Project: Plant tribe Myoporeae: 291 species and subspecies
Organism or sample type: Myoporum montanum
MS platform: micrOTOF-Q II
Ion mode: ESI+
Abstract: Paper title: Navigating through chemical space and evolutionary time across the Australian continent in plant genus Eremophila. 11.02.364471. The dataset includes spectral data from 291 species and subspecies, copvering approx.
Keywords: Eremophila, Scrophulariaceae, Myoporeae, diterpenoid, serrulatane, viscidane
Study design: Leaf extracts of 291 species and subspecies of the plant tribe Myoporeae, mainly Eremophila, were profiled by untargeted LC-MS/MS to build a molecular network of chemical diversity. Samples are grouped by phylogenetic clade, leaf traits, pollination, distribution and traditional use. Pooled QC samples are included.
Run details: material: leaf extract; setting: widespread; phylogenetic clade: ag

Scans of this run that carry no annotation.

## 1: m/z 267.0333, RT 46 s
# vs (> 50 %)
98.976
# s (20–50 %)
161.012	221.034
# m (5–20 %)
84.959	124.992	131.002	155.004	158.997	160.009	239.042

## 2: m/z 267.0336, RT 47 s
# vs (> 50 %)
98.976
# s (20–50 %)
158.995
# m (5–20 %)
84.981	116.987	124.991	131.005	142.999	161.014	179.019	221.034

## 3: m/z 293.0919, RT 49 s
# vs (> 50 %)
202.060
# m (5–20 %)
111.020	120.024	129.029	132.140	141.031	147.030	156.036	171.042	193.054

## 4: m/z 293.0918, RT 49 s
# vs (> 50 %)
202.060
# s (20–50 %)
156.037	171.040
# m (5–20 %)
120.026	129.028	141.034	147.031	162.037	184.053	193.054

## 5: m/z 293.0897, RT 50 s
# vs (> 50 %)
202.060
# s (20–50 %)
171.041
# m (5–20 %)
111.019	120.025	129.030	141.029	147.031	156.036	162.037	193.054

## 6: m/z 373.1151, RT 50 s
# vs (> 50 %)
192.046	201.053
# s (20–50 %)
85.027	202.061	281.052	282.075
# m (5–20 %)
156.038	194.069	221.036	283.087

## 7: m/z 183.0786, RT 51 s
# vs (> 50 %)
69.033
# s (20–50 %)
83.049	85.027
# m (5–20 %)
71.043	73.026	87.042	91.048	99.043	103.036	125.014

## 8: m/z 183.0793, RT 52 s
# vs (> 50 %)
69.033
# s (20–50 %)
83.051	85.029
# m (5–20 %)
61.029	71.047	81.032	87.045	99.047	111.045
# w (≤ 5 %)
103.036

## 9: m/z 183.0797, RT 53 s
# vs (> 50 %)
69.033
# s (20–50 %)
83.049	85.028
# m (5–20 %)
61.029	67.052	71.049	87.042	99.041	129.059

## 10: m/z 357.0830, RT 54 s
# vs (> 50 %)
109.032	163.039
# m (5–20 %)
87.044	109.084	127.038	135.048	145.033	164.043	177.061	197.052

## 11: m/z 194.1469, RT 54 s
# vs (> 50 %)
107.072	150.127
# s (20–50 %)
108.079
# m (5–20 %)
68.996	91.061	105.072	118.050	134.097	148.111	151.128

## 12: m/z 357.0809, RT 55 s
# vs (> 50 %)
109.032	163.040
# m (5–20 %)
62.990	87.043	164.044	181.048	197.051
# w (≤ 5 %)
85.029	105.017	137.061

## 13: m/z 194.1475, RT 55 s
# vs (> 50 %)
107.073	150.126
# s (20–50 %)
108.081
# m (5–20 %)
105.070	134.096	151.128
# w (≤ 5 %)
68.993	103.052	106.065	133.067

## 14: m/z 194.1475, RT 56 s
# vs (> 50 %)
107.073	150.128
# s (20–50 %)
108.080
# m (5–20 %)
79.060	103.051	105.071	106.078	133.064	151.129
# w (≤ 5 %)
109.087

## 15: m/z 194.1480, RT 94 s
# vs (> 50 %)
107.073	150.128
# s (20–50 %)
108.080
# m (5–20 %)
77.052	79.049	132.089	134.085	151.133

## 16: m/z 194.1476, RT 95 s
# vs (> 50 %)
107.073	150.127
# s (20–50 %)
108.082
# m (5–20 %)
94.062	105.075	109.083	134.094	151.131
# w (≤ 5 %)
79.045

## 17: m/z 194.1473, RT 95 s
# vs (> 50 %)
107.073	150.128
# s (20–50 %)
108.081
# m (5–20 %)
134.108	151.132
# w (≤ 5 %)
109.083	150.199

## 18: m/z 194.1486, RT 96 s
# vs (> 50 %)
107.073	150.127
# s (20–50 %)
108.080
# m (5–20 %)
115.056	151.136	151.178
# w (≤ 5 %)
135.044

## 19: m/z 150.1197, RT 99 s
# vs (> 50 %)
107.072
# s (20–50 %)
108.078
# w (≤ 5 %)
79.057	91.060	92.045	104.058	106.066

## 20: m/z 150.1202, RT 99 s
# vs (> 50 %)
107.073
# m (5–20 %)
77.039	94.060	106.061	108.075
# w (≤ 5 %)
103.056

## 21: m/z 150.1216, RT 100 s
# vs (> 50 %)
107.073
# m (5–20 %)
106.064	108.077	120.086
# w (≤ 5 %)
91.053	92.052	134.093

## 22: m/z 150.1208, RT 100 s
# vs (> 50 %)
107.074
# m (5–20 %)
108.082	150.124
# w (≤ 5 %)
106.062

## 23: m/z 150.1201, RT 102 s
# vs (> 50 %)
107.073
# m (5–20 %)
108.078
# w (≤ 5 %)
79.051	105.082	106.064	120.080	148.112

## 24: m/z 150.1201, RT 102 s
# vs (> 50 %)
107.073
# m (5–20 %)
106.069	108.077
# w (≤ 5 %)
77.041	80.047	109.081

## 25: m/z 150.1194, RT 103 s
# vs (> 50 %)
107.072
# m (5–20 %)
106.064	108.080
# w (≤ 5 %)
65.042	79.052	134.094

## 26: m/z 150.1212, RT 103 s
# vs (> 50 %)
107.073
# m (5–20 %)
108.076
# w (≤ 5 %)
79.056	92.058	106.058	106.102	120.081

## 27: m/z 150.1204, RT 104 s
# vs (> 50 %)
107.073
# m (5–20 %)
79.052	108.079
# w (≤ 5 %)
92.049	93.063	106.064	109.082	123.117	134.096

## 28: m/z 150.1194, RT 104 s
# vs (> 50 %)
107.073
# m (5–20 %)
79.054	108.080
# w (≤ 5 %)
92.049	103.051	105.073	106.066	120.083	135.115

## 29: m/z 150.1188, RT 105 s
# vs (> 50 %)
107.073
# m (5–20 %)
106.064	108.077
# w (≤ 5 %)
77.043	79.053	91.054	92.049	120.086	134.097	148.112

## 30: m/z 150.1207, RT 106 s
# vs (> 50 %)
107.073
# m (5–20 %)
108.077
# w (≤ 5 %)
80.051	92.050	93.054	94.053	106.065	120.099	134.095

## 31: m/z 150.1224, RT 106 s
# vs (> 50 %)
107.073
# m (5–20 %)
106.065	108.078
# w (≤ 5 %)
79.055	80.054	92.047	120.080	121.085

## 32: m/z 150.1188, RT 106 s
# vs (> 50 %)
107.073
# m (5–20 %)
108.079
# w (≤ 5 %)
56.959	79.054	92.050	93.056	103.053	104.126	106.065	120.079

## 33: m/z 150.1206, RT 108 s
# vs (> 50 %)
107.073
# m (5–20 %)
106.067	108.079
# w (≤ 5 %)
77.038	79.054	92.047	108.015	109.087	120.080	134.096

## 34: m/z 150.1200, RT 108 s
# vs (> 50 %)
107.074
# s (20–50 %)
108.078
# m (5–20 %)
106.063
# w (≤ 5 %)
77.040	79.053	81.065	92.049	106.133	120.086	134.096

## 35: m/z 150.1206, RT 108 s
# vs (> 50 %)
107.074
# m (5–20 %)
106.069	108.080
# w (≤ 5 %)
92.055	120.080

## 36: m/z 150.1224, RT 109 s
# vs (> 50 %)
107.073
# m (5–20 %)
108.079
# w (≤ 5 %)
92.049	106.070	109.079	120.081	134.097

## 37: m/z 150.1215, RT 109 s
# vs (> 50 %)
107.073
# m (5–20 %)
108.078
# w (≤ 5 %)
77.040	78.042	79.054	91.054	93.056	106.063	120.082

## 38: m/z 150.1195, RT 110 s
# vs (> 50 %)
107.072
# m (5–20 %)
108.080
# w (≤ 5 %)
65.035	67.055	79.052	92.049	93.056	106.065	108.025	120.082

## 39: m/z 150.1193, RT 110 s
# vs (> 50 %)
107.073
# m (5–20 %)
108.079
# w (≤ 5 %)
68.049	91.049	92.048	106.065	109.088	110.059	120.078

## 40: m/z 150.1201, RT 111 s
# vs (> 50 %)
107.073
# m (5–20 %)
108.080
# w (≤ 5 %)
65.040	79.054	80.061	92.050	93.056	106.065	120.079	134.092

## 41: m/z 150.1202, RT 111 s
# vs (> 50 %)
107.073
# m (5–20 %)
108.077
# w (≤ 5 %)
79.054	91.053	92.050	93.055	106.065	120.080

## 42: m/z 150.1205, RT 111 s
# vs (> 50 %)
107.073
# m (5–20 %)
106.069	108.079
# w (≤ 5 %)
66.059	77.038	79.050	80.056	109.081	120.077	134.094

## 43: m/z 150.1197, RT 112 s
# vs (> 50 %)
107.073
# m (5–20 %)
108.079
# w (≤ 5 %)
79.051	92.046	93.055	106.065	134.096

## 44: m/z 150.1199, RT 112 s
# vs (> 50 %)
107.073
# m (5–20 %)
106.065	108.078
# w (≤ 5 %)
79.054	80.049	92.049	93.057	109.081	120.085	134.098

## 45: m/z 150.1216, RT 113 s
# vs (> 50 %)
107.073
# m (5–20 %)
106.064	108.078
# w (≤ 5 %)
79.054	80.046	92.050	93.063	109.081	120.078	134.096

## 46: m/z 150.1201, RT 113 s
# vs (> 50 %)
107.073
# m (5–20 %)
108.079
# w (≤ 5 %)
79.054	80.059	92.049	93.064	106.065	109.079	120.081

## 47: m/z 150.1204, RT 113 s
# vs (> 50 %)
107.073
# m (5–20 %)
106.065	108.079
# w (≤ 5 %)
77.040	79.054	92.050	120.080	134.097	135.096

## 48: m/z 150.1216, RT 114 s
# vs (> 50 %)
107.073
# m (5–20 %)
108.079
# w (≤ 5 %)
79.053	92.049	106.066	120.082	134.098

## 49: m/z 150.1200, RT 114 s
# vs (> 50 %)
107.073
# m (5–20 %)
106.066	108.078
# w (≤ 5 %)
79.053	92.048	120.078

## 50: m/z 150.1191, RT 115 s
# vs (> 50 %)
107.073
# m (5–20 %)
106.064	108.079
# w (≤ 5 %)
67.053	79.055	92.048	93.057	120.084	134.094

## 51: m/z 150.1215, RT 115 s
# vs (> 50 %)
107.073
# m (5–20 %)
106.065	108.079
# w (≤ 5 %)
79.053	92.051	120.083	134.095

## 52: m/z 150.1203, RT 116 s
# vs (> 50 %)
107.073
# m (5–20 %)
108.079
# w (≤ 5 %)
79.054	92.050	106.065	120.078	134.095

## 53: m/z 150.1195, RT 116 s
# vs (> 50 %)
107.073
# m (5–20 %)
108.079
# w (≤ 5 %)
79.054	92.047	106.064	120.078

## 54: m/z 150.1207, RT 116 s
# vs (> 50 %)
107.073
# m (5–20 %)
106.065	108.078
# w (≤ 5 %)
79.054	80.049	92.050	120.081

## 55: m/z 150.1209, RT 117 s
# vs (> 50 %)
107.073
# m (5–20 %)
106.064	108.080
# w (≤ 5 %)
79.053	80.048	92.049	120.083	134.098

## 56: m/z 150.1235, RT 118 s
# vs (> 50 %)
107.073
# m (5–20 %)
108.079
# w (≤ 5 %)
65.036	79.054	80.056	92.050	106.065	120.082	134.098

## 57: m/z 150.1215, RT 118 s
# vs (> 50 %)
107.073
# m (5–20 %)
106.064	108.079
# w (≤ 5 %)
79.052	92.050	93.063	120.081	134.093

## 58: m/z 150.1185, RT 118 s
# vs (> 50 %)
107.073
# m (5–20 %)
108.078
# w (≤ 5 %)
79.054	80.062	92.050	106.064	109.084	120.081	134.098

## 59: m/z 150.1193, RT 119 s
# vs (> 50 %)
107.073
# m (5–20 %)
108.079
# w (≤ 5 %)
65.046	79.053	92.050	93.059	106.065	120.084

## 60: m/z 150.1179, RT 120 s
# vs (> 50 %)
107.073
# m (5–20 %)
108.078
# w (≤ 5 %)
77.037	79.054	92.049	106.065	120.080	134.097
